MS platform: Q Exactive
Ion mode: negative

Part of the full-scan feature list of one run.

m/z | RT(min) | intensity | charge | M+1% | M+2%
836.553 | 1.45 | 2.2e5 | 1 | 50 | -
760.521 | 1.45 | 2.0e5 | 1 | 39 | 30
812.551 | 1.45 | 1.4e5 | 1 | 34 | -
945.364 | 1.45 | 1.3e5 | 1 | 59 | 21
98.398 | 1.45 | 1.2e5 | - | - | -
857.527 | 1.45 | 1.1e5 | 1 | 64 | -
861.558 | 1.45 | 1.0e5 | 1 | 50 | -
775.558 | 1.45 | 8.9e4 | - | - | -
485.310 | 1.45 | 7.3e4 | - | - | -
393.770 | 1.45 | 7.1e4 | 2 | 39 | -
863.573 | 1.45 | 6.0e4 | 1 | 55 | -
98.510 | 1.45 | 5.5e4 | - | - | -
98.396 | 1.45 | 4.1e4 | - | - | -
85.174 | 1.45 | 4.0e4 | - | - | -
87.620 | 1.45 | 3.9e4 | - | - | -
473.284 | 1.47 | 3.9e4 | - | - | -
722.518 | 1.48 | 5.4e5 | 1 | 50 | 14
750.552 | 1.48 | 4.7e5 | 1 | 48 | 19
742.544 | 1.48 | 2.5e5 | - | - | -
738.514 | 1.48 | 1.3e5 | 1 | 46 | -
716.529 | 1.48 | 1.1e5 | 1 | 41 | -
746.517 | 1.48 | 8.9e4 | - | - | -
776.565 | 1.48 | 7.3e4 | - | - | -
714.514 | 1.48 | 7.3e4 | 1 | 46 | -
456.275 | 1.48 | 5.2e4 | 1 | 21 | -
72.703 | 1.48 | 3.9e4 | - | - | -
484.307 | 1.50 | 2.9e5 | - | - | -
325.185 | 1.51 | 3.5e5 | 1 | 18 | -
626.275 | 1.51 | 2.2e5 | 1 | 25 | 6
312.292 | 1.51 | 2.1e5 | 1 | 18 | -
892.578 | 1.51 | 1.3e5 | 1 | 62 | -
434.310 | 1.51 | 1.2e5 | 1 | 25 | -
894.594 | 1.51 | 1.2e5 | - | - | -
282.281 | 1.51 | 9.9e4 | 1 | 20 | -
284.260 | 1.51 | 9.4e4 | - | - | -
328.287 | 1.51 | 7.9e4 | 1 | 25 | -
536.505 | 1.51 | 7.2e4 | 1 | 32 | -
223.029 | 1.51 | 6.7e4 | - | - | -
697.297 | 1.51 | 5.0e4 | - | - | -
918.593 | 1.51 | 4.9e4 | 1 | 58 | -
162.983 | 1.51 | 3.8e4 | - | - | -
339.201 | 1.52 | 1.6e5 | 1 | 23 | -
673.487 | 1.52 | 5.4e4 | - | - | -
843.568 | 1.53 | 3.3e5 | - | - | -
311.169 | 1.53 | 3.0e5 | - | - | -
284.268 | 1.53 | 2.4e5 | - | - | -
828.582 | 1.53 | 2.1e5 | 1 | 52 | 19
854.600 | 1.53 | 1.6e5 | 1 | 62 | -
743.547 | 1.53 | 1.4e5 | - | - | -
297.154 | 1.53 | 1.1e5 | 1 | 15 | -
856.615 | 1.53 | 9.0e4 | 1 | 49 | -
832.577 | 1.53 | 8.7e4 | - | - | -
890.562 | 1.53 | 7.9e4 | - | - | -
916.577 | 1.53 | 6.4e4 | 1 | 48 | -
740.528 | 1.53 | 6.1e4 | - | - | -
313.079 | 1.53 | 6.0e4 | - | - | -
850.617 | 1.53 | 4.3e4 | - | - | -
898.624 | 1.53 | 4.0e4 | - | - | -
804.547 | 1.53 | 4.0e4 | - | - | -
914.560 | 1.53 | 3.8e4 | - | - | -
298.944 | 1.55 | 8.5e4 | - | - | -
699.502 | 1.55 | 6.2e4 | - | - | -
844.578 | 1.56 | 3.0e5 | 1 | 48 | -
369.981 | 1.56 | 1.8e5 | 1 | 9 | 3
866.564 | 1.56 | 1.6e5 | 1 | 51 | -
840.549 | 1.56 | 1.4e5 | 1 | 47 | -
826.566 | 1.56 | 1.4e5 | 1 | 49 | -
896.609 | 1.56 | 1.0e5 | 1 | 64 | -
806.598 | 1.56 | 9.0e4 | - | - | -
265.149 | 1.56 | 8.4e4 | 1 | 9 | -
804.583 | 1.56 | 7.3e4 | 1 | 56 | -
834.592 | 1.56 | 6.4e4 | 1 | 47 | -
807.566 | 1.56 | 5.7e4 | - | - | -
281.249 | 1.57 | 1.6e5 | 1 | 20 | 13
312.173 | 1.57 | 4.9e4 | - | - | -
671.468 | 1.57 | 4.6e4 | - | - | -
447.136 | 1.58 | 1.8e5 | 1 | 24 | -
790.532 | 1.58 | 1.1e5 | 1 | 48 | -
778.571 | 1.58 | 9.2e4 | 1 | 52 | -
816.546 | 1.58 | 9.1e4 | 1 | 52 | -
91.178 | 1.58 | 7.0e4 | - | - | -
852.585 | 1.58 | 7.0e4 | 1 | 63 | -
833.581 | 1.58 | 5.1e4 | - | - | -
891.566 | 1.58 | 4.6e4 | - | - | -
720.502 | 1.58 | 4.3e4 | - | - | -
814.530 | 1.58 | 4.1e4 | 1 | 67 | -
806.562 | 1.61 | 1.1e5 | - | - | -
388.157 | 1.61 | 7.7e4 | - | - | -
761.554 | 1.61 | 7.5e4 | - | - | -
895.597 | 1.61 | 7.3e4 | - | - | -
698.564 | 1.61 | 5.9e4 | - | - | -
253.218 | 1.61 | 4.9e4 | 1 | 13 | -
239.060 | 1.63 | 1.0e5 | - | - | -
269.249 | 1.63 | 4.7e4 | - | - | -
211.135 | 1.63 | 4.2e4 | - | - | -
616.475 | 1.66 | 6.1e4 | - | - | -
861.622 | 1.66 | 5.5e4 | - | - | -
762.555 | 1.66 | 3.9e4 | - | - | -
269.140 | 1.67 | 2.6e5 | 1 | 15 | -
528.274 | 1.67 | 9.2e4 | - | - | -
736.535 | 1.71 | 4.7e4 | - | - | -
763.568 | 1.73 | 4.9e5 | 1 | 46 | 14
860.619 | 1.73 | 1.1e5 | - | - | -
807.601 | 1.76 | 4.3e4 | - | - | -
165.041 | 1.78 | 1.7e5 | - | - | -
584.359 | 1.78 | 1.2e5 | 1 | 32 | -
582.344 | 1.78 | 4.0e4 | 1 | 36 | -
795.563 | 1.81 | 6.4e4 | - | - | -
556.328 | 1.83 | 6.5e4 | 1 | 37 | -
248.081 | 1.93 | 5.3e4 | 2 | 29 | -
744.559 | 1.96 | 1.9e5 | - | - | -
91.178 | 1.96 | 5.1e4 | - | - | -
790.558 | 1.96 | 4.4e4 | - | - | -
205.160 | 1.98 | 1.4e5 | 1 | 16 | -
745.563 | 2.01 | 8.7e4 | - | - | -
172.143 | 2.06 | 4.4e4 | - | - | -
185.155 | 2.08 | 7.7e4 | - | - | -
700.534 | 2.08 | 4.5e4 | - | - | -
437.112 | 2.10 | 4.6e4 | - | - | -
253.145 | 2.10 | 4.1e4 | - | - | -
158.127 | 2.11 | 8.4e4 | - | - | -
498.290 | 2.11 | 6.7e4 | - | - | -
144.111 | 2.11 | 5.6e4 | - | - | -
177.093 | 2.11 | 4.7e4 | - | - | -
290.106 | 2.13 | 5.1e4 | - | - | -
171.140 | 2.16 | 3.9e5 | - | - | -
289.102 | 2.19 | 2.9e5 | - | - | -
464.110 | 2.19 | 6.1e4 | - | - | -
482.255 | 2.19 | 4.9e4 | - | - | -
226.182 | 2.19 | 3.8e4 | - | - | -
465.107 | 2.20 | 2.4e5 | 1 | 20 | -
448.308 | 2.20 | 5.4e4 | - | - | -
185.119 | 2.21 | 4.0e4 | - | - | -
130.096 | 2.24 | 5.5e4 | - | - | -
173.119 | 2.26 | 4.0e4 | - | - | -
404.089 | 2.28 | 2.1e5 | - | - | -
480.105 | 2.28 | 1.7e5 | - | - | -
228.161 | 2.28 | 5.5e4 | - | - | -
452.110 | 2.28 | 5.4e4 | - | - | -
454.112 | 2.29 | 4.6e4 | - | - | -
422.084 | 2.34 | 1.6e5 | - | - | -
420.084 | 2.36 | 2.4e5 | - | - | -
163.077 | 2.36 | 4.6e4 | - | - | -
183.030 | 2.36 | 4.4e4 | - | - | -
276.012 | 2.39 | 6.9e4 | - | - | -
207.013 | 2.39 | 4.2e4 | - | - | -
849.163 | 2.39 | 4.0e4 | - | - | -
483.401 | 2.39 | 3.9e4 | - | - | -
155.072 | 2.41 | 4.2e4 | - | - | -
453.108 | 2.43 | 2.2e5 | - | - | -
129.056 | 2.44 | 1.7e5 | - | - | -
169.088 | 2.44 | 3.8e4 | - | - | -
232.024 | 2.46 | 4.3e4 | - | - | -
911.198 | 2.49 | 1.1e5 | - | - | -
135.057 | 2.49 | 4.9e4 | - | - | -
910.201 | 2.49 | 4.4e4 | - | - | -
483.081 | 2.51 | 1.2e5 | - | - | -
509.113 | 2.51 | 9.0e4 | 1 | 26 | -
508.117 | 2.51 | 5.3e4 | - | - | -
483.071 | 2.51 | 4.5e4 | - | - | -
587.092 | 2.51 | 3.1e5 | 1 | 27 | -
586.096 | 2.51 | 1.6e5 | - | - | -
198.955 | 2.51 | 9.7e4 | - | - | -
927.193 | 2.51 | 9.1e4 | - | - | -
193.026 | 2.51 | 5.4e4 | - | - | -
220.179 | 2.51 | 4.4e4 | - | - | -
258.922 | 2.54 | 1.1e5 | - | - | -
116.080 | 2.54 | 6.2e4 | - | - | -
167.047 | 2.54 | 4.7e4 | - | - | -
149.001 | 2.57 | 4.9e4 | - | - | -
504.103 | 2.57 | 4.8e4 | - | - | -
197.057 | 2.57 | 4.8e4 | - | - | -
177.031 | 2.57 | 4.5e4 | - | - | -
173.057 | 2.57 | 4.4e4 | - | - | -
129.020 | 2.59 | 5.2e5 | - | - | -
103.004 | 2.59 | 4.6e4 | - | - | -
127.077 | 2.59 | 4.0e4 | - | - | -
300.084 | 2.59 | 3.8e4 | - | - | -
317.052 | 2.61 | 4.4e4 | - | - | -
989.231 | 2.62 | 2.2e5 | 1 | 38 | -
988.235 | 2.62 | 8.8e4 | - | - | -
483.400 | 2.62 | 4.6e4 | - | - | -
482.844 | 2.62 | 4.1e4 | 3 | 56 | -
519.070 | 2.64 | 2.5e5 | 1 | 32 | -
505.099 | 2.64 | 1.5e5 | 1 | 20 | -
577.125 | 2.64 | 7.4e4 | 1 | 35 | -
155.083 | 2.64 | 1.0e5 | - | - | -
926.197 | 2.64 | 4.1e4 | - | - | -
192.067 | 2.67 | 1.6e5 | - | - | -
541.051 | 2.67 | 5.0e4 | - | - | -
91.022 | 2.69 | 2.5e5 | - | - | -
483.146 | 2.69 | 1.2e5 | - | - | -
386.003 | 2.69 | 4.4e4 | - | - | -
103.999 | 2.69 | 4.0e4 | - | - | -
260.029 | 2.72 | 2.1e5 | - | - | -
125.036 | 2.72 | 1.6e5 | - | - | -
536.096 | 2.72 | 8.6e4 | 1 | 28 | -
103.003 | 2.72 | 5.1e4 | - | - | -
448.079 | 2.72 | 4.9e4 | - | - | -
131.072 | 2.72 | 4.2e4 | - | - | -
